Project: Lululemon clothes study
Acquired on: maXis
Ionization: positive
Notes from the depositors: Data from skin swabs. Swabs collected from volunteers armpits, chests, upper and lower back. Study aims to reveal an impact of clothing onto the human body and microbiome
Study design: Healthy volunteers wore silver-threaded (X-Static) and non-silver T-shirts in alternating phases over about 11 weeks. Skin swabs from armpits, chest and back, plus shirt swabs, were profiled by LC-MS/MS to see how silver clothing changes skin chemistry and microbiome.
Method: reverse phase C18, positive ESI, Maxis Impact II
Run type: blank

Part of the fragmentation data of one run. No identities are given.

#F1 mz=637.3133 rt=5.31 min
119.0851 ; intensité 33
137.1331 ; intensité 26
141.0884 ; intensité 21
143.1110 ; intensité 19
243.1396 ; intensité 19
273.1625 ; intensité 20
295.1913 ; intensité 20
333.2107 ; intensité 19
381.2205 ; intensité 21
466.2586 ; intensité 20
635.2882 ; intensité 19
635.3242 ; intensité 33
635.3826 ; intensité 35
637.3225 ; intensité 100

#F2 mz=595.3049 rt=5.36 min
98.0629 ; intensité 27
99.0395 ; intensité 27
157.0981 ; intensité 27
209.1285 ; intensité 32
266.1458 ; intensité 32
281.1135 ; intensité 33
337.1056 ; intensité 54
339.1591 ; intensité 28
342.1916 ; intensité 28
365.1807 ; intensité 32
407.3175 ; intensité 35
540.3666 ; intensité 27
593.3288 ; intensité 42
595.3063 ; intensité 100

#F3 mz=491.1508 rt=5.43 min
105.0328 ; intensité 17
149.0595 ; intensité 38
160.9911 ; intensité 7
197.0107 ; intensité 8
215.0226 ; intensité 6
273.0670 ; intensité 5
285.0652 ; intensité 9
334.0481 ; intensité 4
334.0973 ; intensité 100
335.0980 ; intensité 13
371.0853 ; intensité 8
389.0896 ; intensité 5
475.1053 ; intensité 18
476.1094 ; intensité 9

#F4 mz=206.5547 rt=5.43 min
105.0332 ; intensité 100
106.0340 ; intensité 19
135.0846 ; intensité 24
164.0553 ; intensité 8
164.9646 ; intensité 18
179.0023 ; intensité 20
189.0617 ; intensité 19
195.0430 ; intensité 25
197.0189 ; intensité 19
197.8332 ; intensité 19
198.0181 ; intensité 25
201.9807 ; intensité 24
202.0118 ; intensité 19
205.0461 ; intensité 21

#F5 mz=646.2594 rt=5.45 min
149.0594 ; intensité 100
227.1253 ; intensité 19
237.0645 ; intensité 14
245.1390 ; intensité 25
315.1225 ; intensité 63
316.1342 ; intensité 19
323.1848 ; intensité 21
329.1707 ; intensité 14
330.1712 ; intensité 14
332.1483 ; intensité 14
335.2157 ; intensité 23
337.1036 ; intensité 99
401.2468 ; intensité 14
631.3920 ; intensité 14

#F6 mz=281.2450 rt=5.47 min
95.0861 ; intensité 74
97.1005 ; intensité 100
113.0379 ; intensité 59
137.0985 ; intensité 59
161.0967 ; intensité 62
201.1602 ; intensité 76
204.1856 ; intensité 62
221.2280 ; intensité 66
234.1268 ; intensité 60
237.1839 ; intensité 79
252.1182 ; intensité 74
263.2354 ; intensité 74
265.1579 ; intensité 67
281.2461 ; intensité 74

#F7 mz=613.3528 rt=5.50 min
197.0885 ; intensité 30
209.1187 ; intensité 37
227.1293 ; intensité 100
228.1306 ; intensité 37
369.2283 ; intensité 56
370.2302 ; intensité 28
387.2385 ; intensité 62
425.2511 ; intensité 59
453.2446 ; intensité 28
454.2549 ; intensité 28
595.3592 ; intensité 36
596.3568 ; intensité 28
610.3646 ; intensité 28
611.3528 ; intensité 42

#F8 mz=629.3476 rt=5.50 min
125.0966 ; intensité 37
189.1120 ; intensité 35
215.1354 ; intensité 28
227.1253 ; intensité 100
253.1440 ; intensité 59
331.1903 ; intensité 27
337.1064 ; intensité 37
369.2251 ; intensité 29
387.2472 ; intensité 30
397.2164 ; intensité 42
423.2381 ; intensité 42
441.2473 ; intensité 80
593.3351 ; intensité 28
595.3448 ; intensité 38

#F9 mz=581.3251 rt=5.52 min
135.0798 ; intensité 34
187.1222 ; intensité 25
199.0954 ; intensité 24
227.1275 ; intensité 23
267.1593 ; intensité 33
318.1638 ; intensité 25
352.1803 ; intensité 23
379.2094 ; intensité 31
399.2480 ; intensité 24
403.2662 ; intensité 23
415.2216 ; intensité 25
565.2845 ; intensité 24
579.2939 ; intensité 25
581.3323 ; intensité 100

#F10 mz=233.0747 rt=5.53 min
201.0192 ; intensité 12
213.0733 ; intensité 12
217.1448 ; intensité 9
226.0408 ; intensité 13
227.0630 ; intensité 17
233.0780 ; intensité 100

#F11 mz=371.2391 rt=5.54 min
81.0717 ; intensité 12
94.0655 ; intensité 8
97.1007 ; intensité 10
103.0446 ; intensité 12
125.0934 ; intensité 11
127.1082 ; intensité 9
173.0409 ; intensité 11
189.1128 ; intensité 11
235.0814 ; intensité 10
269.2635 ; intensité 9
273.2222 ; intensité 9
291.1612 ; intensité 10
353.2516 ; intensité 10
371.2397 ; intensité 100

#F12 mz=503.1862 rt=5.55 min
105.0345 ; intensité 28
149.0319 ; intensité 20
149.0578 ; intensité 100
156.1481 ; intensité 22
193.0878 ; intensité 40
224.8981 ; intensité 20
247.1936 ; intensité 22
293.0962 ; intensité 23
333.1520 ; intensité 21
406.6898 ; intensité 19
455.7622 ; intensité 21
483.2975 ; intensité 22
501.2863 ; intensité 30
501.3514 ; intensité 20

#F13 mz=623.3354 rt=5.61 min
163.0712 ; intensité 15
171.1098 ; intensité 16
197.0914 ; intensité 26
198.1581 ; intensité 15
297.0704 ; intensité 14
311.2161 ; intensité 22
415.2335 ; intensité 20
435.2306 ; intensité 24
437.2480 ; intensité 18
585.4377 ; intensité 22
607.3455 ; intensité 16
621.3240 ; intensité 29
621.3970 ; intensité 39
623.3433 ; intensité 100

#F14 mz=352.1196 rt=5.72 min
111.1194 ; intensité 89
123.0823 ; intensité 69
198.0681 ; intensité 77
221.1037 ; intensité 66
251.1200 ; intensité 89
263.0712 ; intensité 94
263.2360 ; intensité 74
269.1494 ; intensité 77
275.2143 ; intensité 69
301.7564 ; intensité 69
307.2086 ; intensité 97
316.2022 ; intensité 71
333.3016 ; intensité 100
336.2784 ; intensité 83

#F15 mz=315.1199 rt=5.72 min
105.0302 ; intensité 26
127.1115 ; intensité 17
149.0596 ; intensité 100
149.1317 ; intensité 17
153.0959 ; intensité 18
165.0819 ; intensité 15
209.0689 ; intensité 17
221.1984 ; intensité 15
224.0688 ; intensité 14
242.1414 ; intensité 17
259.0876 ; intensité 16
295.2373 ; intensité 17
313.1711 ; intensité 19
313.2280 ; intensité 15

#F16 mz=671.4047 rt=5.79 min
229.0869 ; intensité 34
231.1654 ; intensité 35
242.1012 ; intensité 34
247.1658 ; intensité 36
306.1695 ; intensité 51
333.2016 ; intensité 38
365.1309 ; intensité 40
435.3234 ; intensité 43
582.3669 ; intensité 35
609.9005 ; intensité 35
668.4089 ; intensité 34
669.3858 ; intensité 46
669.4242 ; intensité 100
671.3957 ; intensité 87

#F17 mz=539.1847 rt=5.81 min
95.0862 ; intensité 10
109.0988 ; intensité 10
112.0830 ; intensité 9
125.1390 ; intensité 11
183.1445 ; intensité 12
193.1236 ; intensité 10
219.1360 ; intensité 9
251.1581 ; intensité 11
351.2242 ; intensité 9
372.6930 ; intensité 9
392.2269 ; intensité 10
521.3329 ; intensité 10
537.3456 ; intensité 18
539.1885 ; intensité 100

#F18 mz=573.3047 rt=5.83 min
155.0093 ; intensité 19
169.1234 ; intensité 30
227.1244 ; intensité 32
233.1375 ; intensité 19
239.2377 ; intensité 20
275.1976 ; intensité 21
293.2030 ; intensité 20
313.1815 ; intensité 21
313.2703 ; intensité 100
314.2731 ; intensité 51
364.2216 ; intensité 19
555.2914 ; intensité 49
571.3220 ; intensité 22
571.3799 ; intensité 21

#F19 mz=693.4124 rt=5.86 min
99.0809 ; intensité 60
107.0903 ; intensité 65
211.1008 ; intensité 100
241.1259 ; intensité 60
272.1831 ; intensité 60
295.1900 ; intensité 60
409.2442 ; intensité 65
469.3237 ; intensité 95
485.3217 ; intensité 67
517.2631 ; intensité 62
673.4430 ; intensité 77
691.3783 ; intensité 82
691.4164 ; intensité 68
691.4501 ; intensité 77

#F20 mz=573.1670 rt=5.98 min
163.0716 ; intensité 2
183.1226 ; intensité 3
225.1491 ; intensité 2
227.1255 ; intensité 2
233.0767 ; intensité 4
234.0818 ; intensité 3
313.2693 ; intensité 4
381.0964 ; intensité 3
383.2451 ; intensité 3
451.1399 ; intensité 2
455.3245 ; intensité 2
486.2896 ; intensité 2
499.3000 ; intensité 2
573.1739 ; intensité 100

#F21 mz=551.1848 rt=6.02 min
95.0863 ; intensité 23
105.0354 ; intensité 25
107.0843 ; intensité 23
149.0599 ; intensité 100
193.0500 ; intensité 23
193.0844 ; intensité 55
194.0892 ; intensité 25
207.1070 ; intensité 27
238.1667 ; intensité 24
341.1030 ; intensité 42
342.1042 ; intensité 26
369.2258 ; intensité 23
397.2282 ; intensité 25
549.3465 ; intensité 51

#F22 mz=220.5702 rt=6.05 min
105.0335 ; intensité 100
105.1412 ; intensité 10
106.0355 ; intensité 17
160.9902 ; intensité 14
163.0713 ; intensité 16
173.1506 ; intensité 16
179.0017 ; intensité 44
185.1057 ; intensité 9
197.0112 ; intensité 37
208.9589 ; intensité 16
209.0712 ; intensité 32
215.0236 ; intensité 21
217.0296 ; intensité 17

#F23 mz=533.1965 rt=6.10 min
105.0328 ; intensité 25
161.0181 ; intensité 11
163.0760 ; intensité 29
319.0435 ; intensité 9
351.1545 ; intensité 10
362.1276 ; intensité 100
364.1249 ; intensité 10
381.0950 ; intensité 13
399.1103 ; intensité 13
400.1120 ; intensité 11
499.3275 ; intensité 9
503.1339 ; intensité 18
521.1592 ; intensité 12
522.1546 ; intensité 9

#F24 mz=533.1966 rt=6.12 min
105.0319 ; intensité 12
113.0802 ; intensité 10
160.9888 ; intensité 16
163.0570 ; intensité 11
163.0760 ; intensité 51
245.1356 ; intensité 12
301.1061 ; intensité 16
362.1259 ; intensité 100
362.1749 ; intensité 11
363.1322 ; intensité 11
399.1127 ; intensité 26
503.1400 ; intensité 36
504.1397 ; intensité 18
521.1409 ; intensité 30

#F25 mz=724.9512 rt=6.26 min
133.0874 ; intensité 68
177.1088 ; intensité 54
247.2039 ; intensité 98
291.2251 ; intensité 52
335.2639 ; intensité 55
423.1943 ; intensité 46
467.3097 ; intensité 46
495.2595 ; intensité 46
523.2820 ; intensité 40
551.2971 ; intensité 40
572.3323 ; intensité 41
722.4250 ; intensité 75
722.4641 ; intensité 44
724.9550 ; intensité 100

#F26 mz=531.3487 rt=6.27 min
109.0995 ; intensité 21
127.1100 ; intensité 28
133.0772 ; intensité 21
189.1111 ; intensité 37
201.1506 ; intensité 29
227.1261 ; intensité 35
245.1359 ; intensité 28
319.2246 ; intensité 23
343.2441 ; intensité 39
369.2292 ; intensité 46
371.2430 ; intensité 100
387.2366 ; intensité 55
513.3464 ; intensité 55
514.3449 ; intensité 24

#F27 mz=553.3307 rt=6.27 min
133.0847 ; intensité 29
189.1737 ; intensité 11
278.1893 ; intensité 12
279.2133 ; intensité 12
285.1478 ; intensité 13
291.1943 ; intensité 12
297.1629 ; intensité 16
326.1706 ; intensité 13
343.2421 ; intensité 19
355.1953 ; intensité 12
369.2249 ; intensité 16
394.2252 ; intensité 16
551.3405 ; intensité 41
553.3330 ; intensité 100

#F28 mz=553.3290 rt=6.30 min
85.1021 ; intensité 14
133.0874 ; intensité 21
210.1243 ; intensité 12
221.1483 ; intensité 13
249.1234 ; intensité 24
319.1557 ; intensité 12
365.2349 ; intensité 16
372.2408 ; intensité 14
409.2182 ; intensité 13
415.2493 ; intensité 14
534.6412 ; intensité 12
548.8992 ; intensité 14
551.3312 ; intensité 41
553.3359 ; intensité 100

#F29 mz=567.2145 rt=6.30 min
109.0967 ; intensité 8
137.0520 ; intensité 8
232.1112 ; intensité 8
239.1465 ; intensité 8
273.2268 ; intensité 12
302.1788 ; intensité 11
337.2618 ; intensité 8
347.1055 ; intensité 9
348.1115 ; intensité 11
437.2275 ; intensité 9
445.1839 ; intensité 13
562.8581 ; intensité 11
564.3572 ; intensité 11
567.2190 ; intensité 100

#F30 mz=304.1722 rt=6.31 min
113.0598 ; intensité 100
113.0931 ; intensité 14
116.9868 ; intensité 18
145.0981 ; intensité 16
145.1173 ; intensité 13
172.1386 ; intensité 13
191.1840 ; intensité 9
193.9946 ; intensité 13
235.0818 ; intensité 13
251.1771 ; intensité 12
257.1425 ; intensité 12
259.2161 ; intensité 15
287.1506 ; intensité 9

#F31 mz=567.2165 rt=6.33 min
85.1021 ; intensité 8
109.1051 ; intensité 8
137.1313 ; intensité 9
239.1050 ; intensité 10
264.0771 ; intensité 9
267.1586 ; intensité 9
293.1804 ; intensité 9
317.1701 ; intensité 10
347.1140 ; intensité 12
383.2457 ; intensité 10
511.3431 ; intensité 14
565.3205 ; intensité 9
565.3746 ; intensité 13
567.2227 ; intensité 100

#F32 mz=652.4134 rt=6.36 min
143.0854 ; intensité 18
148.0517 ; intensité 18
181.0325 ; intensité 19
184.0737 ; intensité 100
205.1168 ; intensité 20
217.0834 ; intensité 20
237.1138 ; intensité 20
273.1637 ; intensité 20
281.2271 ; intensité 21
309.2299 ; intensité 20
338.1001 ; intensité 28
615.2393 ; intensité 20
649.4451 ; intensité 19
652.4149 ; intensité 30

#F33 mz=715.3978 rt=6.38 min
125.1035 ; intensité 25
179.1112 ; intensité 23
197.1168 ; intensité 23
204.1488 ; intensité 26
283.1978 ; intensité 23
329.1487 ; intensité 23
455.3734 ; intensité 100
456.3724 ; intensité 52
505.3271 ; intensité 23
540.3626 ; intensité 24
681.4453 ; intensité 38
713.4095 ; intensité 28
713.4267 ; intensité 28
713.4416 ; intensité 28

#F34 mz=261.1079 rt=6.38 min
111.1239 ; intensité 23
113.0603 ; intensité 23
151.1085 ; intensité 11
156.9884 ; intensité 26
169.1602 ; intensité 20
189.1302 ; intensité 15
227.1443 ; intensité 16
235.1158 ; intensité 18
243.1781 ; intensité 12
261.1055 ; intensité 100

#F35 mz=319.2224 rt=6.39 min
121.1151 ; intensité 10
167.1173 ; intensité 10
182.0788 ; intensité 11
183.0043 ; intensité 8
213.1866 ; intensité 8
215.1129 ; intensité 11
227.1980 ; intensité 6
235.0298 ; intensité 4
240.1407 ; intensité 10
283.2643 ; intensité 10
287.0880 ; intensité 6
317.2038 ; intensité 5
319.2247 ; intensité 100

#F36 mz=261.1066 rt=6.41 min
127.1138 ; intensité 11
143.1424 ; intensité 5
147.0911 ; intensité 14
193.1246 ; intensité 19
207.1442 ; intensité 12
225.1165 ; intensité 15
225.1477 ; intensité 21
226.1545 ; intensité 18
240.1407 ; intensité 24
261.1090 ; intensité 100

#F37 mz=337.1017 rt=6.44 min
148.1220 ; intensité 9
167.0274 ; intensité 11
189.0314 ; intensité 4
191.1456 ; intensité 18
193.0861 ; intensité 18
208.1086 ; intensité 13
258.1177 ; intensité 20
259.1682 ; intensité 12
263.2365 ; intensité 16
291.1586 ; intensité 11
291.1960 ; intensité 12
303.2359 ; intensité 8
335.1903 ; intensité 13
337.1068 ; intensité 100

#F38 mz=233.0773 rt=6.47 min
105.0704 ; intensité 23
147.0866 ; intensité 23
187.1471 ; intensité 5
233.0785 ; intensité 100

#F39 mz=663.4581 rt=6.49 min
184.0718 ; intensité 28
271.2613 ; intensité 12
315.1943 ; intensité 12
365.1395 ; intensité 12
367.2925 ; intensité 14
398.2253 ; intensité 14
410.2610 ; intensité 11
545.3549 ; intensité 12
593.3863 ; intensité 11
609.4138 ; intensité 14
610.4341 ; intensité 14
627.4189 ; intensité 11
661.4617 ; intensité 18
663.4671 ; intensité 100

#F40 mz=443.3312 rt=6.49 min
93.0717 ; intensité 22
121.1087 ; intensité 25
157.1056 ; intensité 20
159.1239 ; intensité 21
247.1160 ; intensité 23
268.1543 ; intensité 20
299.2747 ; intensité 23
302.1479 ; intensité 20
321.1800 ; intensité 26
421.2407 ; intensité 21
427.3527 ; intensité 25
428.3620 ; intensité 20
441.3171 ; intensité 21
443.3365 ; intensité 100

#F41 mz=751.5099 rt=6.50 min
95.0630 ; intensité 9
96.0910 ; intensité 10
124.1231 ; intensité 9
237.1476 ; intensité 8
276.1572 ; intensité 8
295.2506 ; intensité 9
344.2356 ; intensité 8
494.2810 ; intensité 8
511.2263 ; intensité 9
529.3640 ; intensité 8
725.4293 ; intensité 10
749.4278 ; intensité 9
749.4679 ; intensité 11
751.5184 ; intensité 100

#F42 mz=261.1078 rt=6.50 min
113.0572 ; intensité 16
150.0673 ; intensité 22
166.1303 ; intensité 18
192.0994 ; intensité 26
209.1556 ; intensité 27
219.1156 ; intensité 17
220.0807 ; intensité 19
227.1652 ; intensité 20
243.1686 ; intensité 26
258.0697 ; intensité 24
261.1079 ; intensité 100

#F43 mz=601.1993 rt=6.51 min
123.0822 ; intensité 12
125.0965 ; intensité 8
133.0833 ; intensité 10
150.0450 ; intensité 8
227.1317 ; intensité 9
233.0750 ; intensité 18
233.1223 ; intensité 8
234.0811 ; intensité 9
381.0929 ; intensité 51
479.1703 ; intensité 20
480.1654 ; intensité 16
563.4150 ; intensité 9
598.4608 ; intensité 8
601.2041 ; intensité 100

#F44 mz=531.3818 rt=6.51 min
113.1332 ; intensité 10
119.0810 ; intensité 8
133.0850 ; intensité 9
227.1047 ; intensité 9
245.1378 ; intensité 9
254.1460 ; intensité 8
271.2607 ; intensité 8
361.1610 ; intensité 8
495.3451 ; intensité 8
511.4053 ; intensité 10
528.3369 ; intensité 13
529.3236 ; intensité 12
529.3665 ; intensité 16
531.3875 ; intensité 100

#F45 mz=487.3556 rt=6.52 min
85.1112 ; intensité 12
123.0424 ; intensité 13
123.1154 ; intensité 13
133.0840 ; intensité 9
169.1131 ; intensité 9
177.1730 ; intensité 9
189.1187 ; intensité 9
217.1445 ; intensité 9
265.2040 ; intensité 10
323.7254 ; intensité 10
406.2444 ; intensité 10
485.3328 ; intensité 11
485.3499 ; intensité 16
487.3597 ; intensité 100

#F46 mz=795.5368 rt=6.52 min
127.1092 ; intensité 6
134.0977 ; intensité 8
184.0590 ; intensité 7
221.1232 ; intensité 7
225.1551 ; intensité 6
253.1215 ; intensité 7
331.2140 ; intensité 7
377.1849 ; intensité 6
395.0436 ; intensité 6
537.3713 ; intensité 12
792.5376 ; intensité 8
793.4722 ; intensité 6
793.5265 ; intensité 12
795.5463 ; intensité 100

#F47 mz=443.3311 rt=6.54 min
89.0637 ; intensité 17
133.0797 ; intensité 14
141.1620 ; intensité 15
143.0779 ; intensité 16
239.0521 ; intensité 16
283.2570 ; intensité 14
328.1329 ; intensité 18
331.1122 ; intensité 14
393.7579 ; intensité 15
425.2709 ; intensité 21
425.3387 ; intensité 17
432.0741 ; intensité 18
441.3159 ; intensité 35
443.3351 ; intensité 100

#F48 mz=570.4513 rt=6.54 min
109.1006 ; intensité 14
113.1161 ; intensité 17
125.0986 ; intensité 15
133.0858 ; intensité 18
171.0921 ; intensité 16
177.1114 ; intensité 16
210.9936 ; intensité 17
269.1392 ; intensité 16
331.2064 ; intensité 18
338.2272 ; intensité 15
346.2141 ; intensité 19
536.2760 ; intensité 16
553.4260 ; intensité 27
570.4583 ; intensité 100

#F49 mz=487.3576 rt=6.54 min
97.0967 ; intensité 11
109.1006 ; intensité 11
123.0799 ; intensité 10
133.0871 ; intensité 10
171.0999 ; intensité 9
172.1199 ; intensité 9
193.1242 ; intensité 12
245.2062 ; intensité 10
313.1883 ; intensité 9
327.2317 ; intensité 9
329.2558 ; intensité 9
485.2886 ; intensité 10
485.3483 ; intensité 9
487.3597 ; intensité 100

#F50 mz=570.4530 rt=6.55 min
133.0835 ; intensité 24
177.1113 ; intensité 16
178.1148 ; intensité 11
227.1306 ; intensité 11
271.2835 ; intensité 10
293.1764 ; intensité 9
327.1958 ; intensité 11
341.2704 ; intensité 9
371.2225 ; intensité 10
446.7642 ; intensité 14
553.4286 ; intensité 17
554.3286 ; intensité 10
567.3457 ; intensité 11
570.4562 ; intensité 100

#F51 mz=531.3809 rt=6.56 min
125.0564 ; intensité 5
141.1265 ; intensité 5
149.0975 ; intensité 5
191.1038 ; intensité 6
201.1318 ; intensité 7
233.0857 ; intensité 6
271.1327 ; intensité 5
283.0394 ; intensité 6
294.2207 ; intensité 7
359.3087 ; intensité 6
371.3557 ; intensité 6
472.3468 ; intensité 5
529.3580 ; intensité 6
531.3847 ; intensité 100

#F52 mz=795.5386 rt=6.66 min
133.0844 ; intensité 3
227.1242 ; intensité 2
275.1980 ; intensité 2
361.2182 ; intensité 2
408.2824 ; intensité 3
463.2635 ; intensité 2
479.2608 ; intensité 2
537.3723 ; intensité 3
791.5919 ; intensité 6
792.4678 ; intensité 2
792.5825 ; intensité 3
793.4639 ; intensité 4
793.5023 ; intensité 2
795.5438 ; intensité 100

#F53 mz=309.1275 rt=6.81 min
151.0686 ; intensité 4
189.1293 ; intensité 3
195.1357 ; intensité 5
231.1315 ; intensité 4
251.0911 ; intensité 4
257.2344 ; intensité 4
275.2336 ; intensité 3
276.2488 ; intensité 3
276.8449 ; intensité 3
289.0883 ; intensité 4
291.2628 ; intensité 3
293.1829 ; intensité 4
305.9596 ; intensité 3
309.1301 ; intensité 100

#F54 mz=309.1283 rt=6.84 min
113.0569 ; intensité 3
135.0610 ; intensité 3
150.0254 ; intensité 4
182.9852 ; intensité 4
187.1082 ; intensité 4
207.1754 ; intensité 3
234.9959 ; intensité 5
255.1309 ; intensité 3
279.2061 ; intensité 5
291.1917 ; intensité 4
293.2548 ; intensité 4
307.2083 ; intensité 3
307.3479 ; intensité 4
309.1299 ; intensité 100

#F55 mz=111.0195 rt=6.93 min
88.4055 ; intensité 5
89.5005 ; intensité 29
90.5050 ; intensité 42
99.5121 ; intensité 100
99.7701 ; intensité 10
100.5115 ; intensité 27
108.5183 ; intensité 29
109.5173 ; intensité 32

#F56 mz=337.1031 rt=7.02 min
97.1046 ; intensité 25
133.0712 ; intensité 29
163.1149 ; intensité 15
177.0007 ; intensité 13
201.1036 ; intensité 15
261.1945 ; intensité 31
279.0000 ; intensité 21
281.0728 ; intensité 22
300.2118 ; intensité 19
315.2572 ; intensité 34
319.1979 ; intensité 28
319.2228 ; intensité 21
337.1055 ; intensité 100

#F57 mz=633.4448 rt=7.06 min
99.0453 ; intensité 74
155.1470 ; intensité 67
171.1105 ; intensité 70
177.1624 ; intensité 77
187.1466 ; intensité 72
203.0883 ; intensité 81
259.1773 ; intensité 67
263.1487 ; intensité 70
311.2498 ; intensité 65
383.2584 ; intensité 65
566.2645 ; intensité 88
592.2894 ; intensité 100
630.3363 ; intensité 72
631.3937 ; intensité 70

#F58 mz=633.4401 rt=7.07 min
159.0810 ; intensité 86
189.1106 ; intensité 65
213.1633 ; intensité 59
235.1763 ; intensité 71
240.8818 ; intensité 67
248.1624 ; intensité 63
304.1586 ; intensité 57
312.1852 ; intensité 65
319.1804 ; intensité 57
356.2956 ; intensité 61
597.4041 ; intensité 67
613.4515 ; intensité 61
631.3796 ; intensité 100
631.4151 ; intensité 88

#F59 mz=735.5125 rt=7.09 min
188.9379 ; intensité 48
189.1268 ; intensité 56
200.0544 ; intensité 58
262.1142 ; intensité 55
264.1089 ; intensité 48
275.1084 ; intensité 48
288.1549 ; intensité 66
298.1519 ; intensité 60
319.2191 ; intensité 48
379.1715 ; intensité 48
475.2988 ; intensité 50
682.4077 ; intensité 50
688.4452 ; intensité 61
733.4636 ; intensité 100

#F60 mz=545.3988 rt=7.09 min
133.1033 ; intensité 21
227.1333 ; intensité 31
229.1921 ; intensité 19
261.1180 ; intensité 18
282.0719 ; intensité 20
313.2660 ; intensité 18
355.2734 ; intensité 18
377.2196 ; intensité 19
449.3398 ; intensité 21
513.2036 ; intensité 20
525.3883 ; intensité 18
528.3504 ; intensité 20
543.3508 ; intensité 18
545.4009 ; intensité 100
